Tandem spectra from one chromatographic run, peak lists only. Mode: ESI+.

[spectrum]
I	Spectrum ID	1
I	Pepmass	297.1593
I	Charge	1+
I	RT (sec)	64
│ mass/charge │ RelativeIntensity │
│ 136.0617 │ 77 │
│ 164.0930 │ 6 │
│ 297.1596 │ 100 │

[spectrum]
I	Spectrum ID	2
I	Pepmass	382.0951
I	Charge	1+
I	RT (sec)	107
│ mass/charge │ RelativeIntensity │
│ 141.0181 │ 5 │
│ 170.0227 │ 59 │
│ 171.0261 │ 9 │
│ 172.0197 │ 40 │
│ 224.0739 │ 100 │
│ 225.0773 │ 7 │
│ 320.0949 │ 5 │
│ 364.0845 │ 10 │
│ 382.0952 │ 28 │

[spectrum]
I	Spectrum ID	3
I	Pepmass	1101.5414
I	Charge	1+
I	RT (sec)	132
│ mass/charge │ RelativeIntensity │
│ 183.1489 │ 22 │
│ 211.1436 │ 17 │
│ 228.1340 │ 45 │
│ 326.1705 │ 93 │
│ 397.2088 │ 45 │
│ 508.2393 │ 23 │
│ 526.2497 │ 68 │
│ 654.3094 │ 62 │
│ 737.3430 │ 24 │
│ 753.3760 │ 16 │
│ 755.3580 │ 29 │
│ 856.4033 │ 17 │
│ 874.4150 │ 100 │
│ 875.4133 │ 20 │

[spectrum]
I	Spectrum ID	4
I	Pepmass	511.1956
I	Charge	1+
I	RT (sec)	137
│ mass/charge │ RelativeIntensity │
│ 198.0982 │ 7 │
│ 212.0905 │ 5 │
│ 238.1295 │ 8 │
│ 256.1402 │ 59 │
│ 282.1195 │ 100 │
│ 302.1282 │ 10 │
│ 320.1386 │ 51 │
│ 328.1071 │ 16 │
│ 346.1179 │ 65 │
│ 364.1600 │ 7 │
│ 447.1985 │ 38 │
│ 448.2006 │ 5 │
│ 511.1960 │ 16 │

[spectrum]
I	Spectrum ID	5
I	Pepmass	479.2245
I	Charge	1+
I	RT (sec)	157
│ mass/charge │ RelativeIntensity │
│ 272.1715 │ 71 │
│ 273.1754 │ 5 │
│ 298.1508 │ 100 │
│ 299.1544 │ 7 │
│ 380.1562 │ 5 │
│ 479.2247 │ 25 │

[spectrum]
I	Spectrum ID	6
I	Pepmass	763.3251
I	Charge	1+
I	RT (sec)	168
│ mass/charge │ RelativeIntensity │
│ 213.0868 │ 100 │
│ 230.1135 │ 42 │
│ 270.1082 │ 67 │
│ 287.0984 │ 44 │
│ 312.1550 │ 49 │
│ 366.1407 │ 32 │
│ 384.1512 │ 24 │
│ 427.1821 │ 23 │
│ 463.1568 │ 35 │
│ 481.1675 │ 82 │
│ 499.1780 │ 42 │
│ 570.2509 │ 23 │
│ 580.2366 │ 38 │
│ 598.2472 │ 27 │

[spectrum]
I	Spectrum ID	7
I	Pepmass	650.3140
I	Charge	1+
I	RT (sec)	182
│ mass/charge │ RelativeIntensity │
│ 129.1021 │ 20 │
│ 186.1236 │ 6 │
│ 198.0759 │ 7 │
│ 214.1185 │ 11 │
│ 215.1025 │ 16 │
│ 232.1290 │ 25 │
│ 235.1076 │ 32 │
│ 263.1025 │ 52 │
│ 271.1398 │ 8 │
│ 272.1243 │ 6 │
│ 320.1240 │ 100 │
│ 321.1270 │ 8 │
│ 391.1976 │ 19 │
│ 419.1926 │ 11 │

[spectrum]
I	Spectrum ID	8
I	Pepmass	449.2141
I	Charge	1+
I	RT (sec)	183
│ mass/charge │ RelativeIntensity │
│ 258.1560 │ 67 │
│ 259.1600 │ 4 │
│ 284.1353 │ 100 │
│ 285.1390 │ 7 │
│ 449.2142 │ 22 │

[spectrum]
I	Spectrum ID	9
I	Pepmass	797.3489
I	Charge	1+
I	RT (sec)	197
│ mass/charge │ RelativeIntensity │
│ 126.0549 │ 62 │
│ 162.0761 │ 56 │
│ 195.0764 │ 16 │
│ 198.0760 │ 50 │
│ 213.0869 │ 12 │
│ 273.1080 │ 96 │
│ 276.1595 │ 18 │
│ 277.1435 │ 10 │
│ 294.1700 │ 100 │
│ 307.0958 │ 30 │
│ 334.1469 │ 21 │
│ 393.1842 │ 11 │
│ 411.1946 │ 19 │
│ 439.1895 │ 40 │

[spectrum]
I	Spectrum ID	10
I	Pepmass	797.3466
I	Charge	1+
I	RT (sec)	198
│ mass/charge │ RelativeIntensity │
│ 126.0549 │ 58 │
│ 162.0761 │ 52 │
│ 195.0765 │ 15 │
│ 198.0760 │ 48 │
│ 213.0869 │ 14 │
│ 273.1080 │ 97 │
│ 276.1594 │ 19 │
│ 277.1432 │ 11 │
│ 294.1699 │ 100 │
│ 295.1734 │ 12 │
│ 307.0958 │ 29 │
│ 334.1471 │ 18 │
│ 411.1955 │ 16 │
│ 439.1897 │ 42 │

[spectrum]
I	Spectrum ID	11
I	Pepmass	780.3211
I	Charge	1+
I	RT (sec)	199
│ mass/charge │ RelativeIntensity │
│ 126.0549 │ 64 │
│ 162.0760 │ 60 │
│ 195.0763 │ 20 │
│ 198.0760 │ 62 │
│ 213.0868 │ 17 │
│ 259.1326 │ 13 │
│ 273.1080 │ 73 │
│ 276.1593 │ 21 │
│ 277.1432 │ 11 │
│ 294.1698 │ 100 │
│ 307.0958 │ 21 │
│ 317.1205 │ 12 │
│ 334.1469 │ 20 │
│ 439.1896 │ 21 │

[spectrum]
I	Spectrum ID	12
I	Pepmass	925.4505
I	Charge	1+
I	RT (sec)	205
│ mass/charge │ RelativeIntensity │
│ 272.1715 │ 36 │
│ 298.1508 │ 49 │
│ 463.2296 │ 100 │
│ 464.2328 │ 13 │

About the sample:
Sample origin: Streptomyces sp.
Acquired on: Q Exactive
Preparation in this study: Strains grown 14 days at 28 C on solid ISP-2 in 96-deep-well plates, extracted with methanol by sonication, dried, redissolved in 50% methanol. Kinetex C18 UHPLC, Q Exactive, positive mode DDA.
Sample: time: 14 days; method: C18 reversed phase, positive mode DDA, Q Exactive; extract: methanol; medium: ISP-2 agar; material: culture extract
Project: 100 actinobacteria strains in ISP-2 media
